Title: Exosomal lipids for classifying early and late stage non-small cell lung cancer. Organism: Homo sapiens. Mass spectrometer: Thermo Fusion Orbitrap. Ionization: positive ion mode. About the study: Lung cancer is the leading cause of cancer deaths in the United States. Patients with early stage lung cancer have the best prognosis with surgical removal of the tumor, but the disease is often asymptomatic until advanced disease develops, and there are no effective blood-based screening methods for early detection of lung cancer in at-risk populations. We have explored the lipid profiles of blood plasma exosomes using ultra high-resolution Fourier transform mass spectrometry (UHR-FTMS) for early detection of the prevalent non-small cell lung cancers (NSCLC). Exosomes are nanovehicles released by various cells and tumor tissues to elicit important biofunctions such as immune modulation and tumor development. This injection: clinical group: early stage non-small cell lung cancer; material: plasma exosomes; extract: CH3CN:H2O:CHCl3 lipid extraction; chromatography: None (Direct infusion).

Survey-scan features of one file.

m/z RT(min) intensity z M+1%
574.307 3.75 4.7e5 - -
470.260 3.75 4.0e5 - -
606.297 3.75 4.0e5 - -
559.352 3.75 3.9e5 - -
775.737 3.75 3.8e5 - -
469.445 3.75 3.7e5 - -
444.244 3.75 3.7e5 - -
883.572 3.75 3.6e5 - -
670.510 3.75 3.5e5 - -
630.406 3.75 3.1e5 - -
546.312 3.75 3.1e5 - -
388.342 3.75 3.1e5 - -
662.432 3.75 3.0e5 - -
606.333 3.75 3.0e5 - -
474.255 3.75 3.0e5 - -
632.349 3.75 2.9e5 - -
576.535 3.75 2.8e5 - -
781.462 3.75 2.7e5 - -
500.234 3.75 2.7e5 - -
590.338 3.75 2.7e5 - -
598.343 3.75 2.6e5 - -
426.233 3.75 2.5e5 - -
203.107 3.75 2.3e5 - -
519.320 3.75 2.1e5 - -
432.280 3.84 1.8e7 - -
388.254 3.84 1.6e7 - -
599.390 3.84 6.3e6 - -
529.462 3.84 3.0e6 - -
428.249 3.84 2.8e6 - -
521.336 3.84 2.8e6 - -
564.499 3.84 1.7e6 - -
384.223 3.84 1.5e6 - -
602.375 3.84 1.3e6 - -
1055.900 3.84 1.2e6 1 76
562.519 3.84 1.1e6 1 36
426.270 3.84 8.4e5 - -
228.269 3.84 8.0e5 - -
486.362 3.84 7.6e5 - -
490.286 3.84 7.1e5 - -
690.427 3.84 7.0e5 - -
502.316 3.84 6.1e5 - -
700.484 3.84 6.1e5 - -
747.629 3.84 5.9e5 1 45
734.453 3.84 5.5e5 - -
948.720 3.84 5.3e5 1 63
708.512 3.84 5.2e5 - -
544.333 3.84 5.1e5 - -
345.152 3.84 4.9e5 - -
653.415 3.84 4.9e5 - -
642.370 3.84 4.3e5 - -
618.582 3.84 4.1e5 - -
342.212 3.84 4.1e5 - -
676.339 3.84 4.1e5 - -
323.170 3.84 3.8e5 - -
647.404 3.84 3.7e5 - -
737.546 3.84 3.7e5 - -
588.323 3.84 3.7e5 - -
446.254 3.84 3.5e5 - -
372.223 3.84 3.4e5 - -
666.391 3.84 3.4e5 - -
298.186 3.84 3.3e5 - -
471.299 3.84 3.2e5 - -
606.546 3.84 3.2e5 - -
494.405 3.84 3.2e5 - -
256.300 3.84 3.2e5 - -
474.270 3.84 2.8e5 - -
698.541 3.84 2.6e5 - -
270.315 3.84 2.6e5 - -
390.258 3.84 2.5e5 - -
564.447 3.84 2.5e5 - -
387.199 3.84 2.5e5 - -
414.233 3.84 2.4e5 - -
200.062 4.12 1.4e3 - -
192.093 4.12 1.3e3 - -
201.082 4.12 3.9e2 - -
202.078 4.22 7.5e5 - -
203.085 4.22 7.2e4 - -
1203.694 4.22 1.7e3 - -
770.365 4.22 6.1e2 - -
951.040 4.22 5.5e2 - -
201.640 4.22 4.4e2 - -
190.078 4.22 4.1e2 - -
342.372 4.22 2.6e2 - -
204.093 4.31 9.8e3 - -
1204.110 4.31 6.1e2 - -
202.184 4.31 3.9e2 - -
1203.667 4.41 1.1e3 - -
342.376 4.41 7.0e2 - -
205.088 4.41 6.9e2 - -
1204.088 4.41 5.8e2 - -
1170.400 4.41 5.2e2 - -
951.049 4.41 3.8e2 - -
342.379 4.41 3.6e2 - -
187.054 4.41 3.0e2 - -
770.345 4.41 3.0e2 - -
189.070 4.51 5.1e3 - -
201.065 4.51 5.0e2 - -
202.083 4.51 4.6e2 - -
202.066 4.51 3.1e2 - -
202.078 4.61 7.6e5 1 18
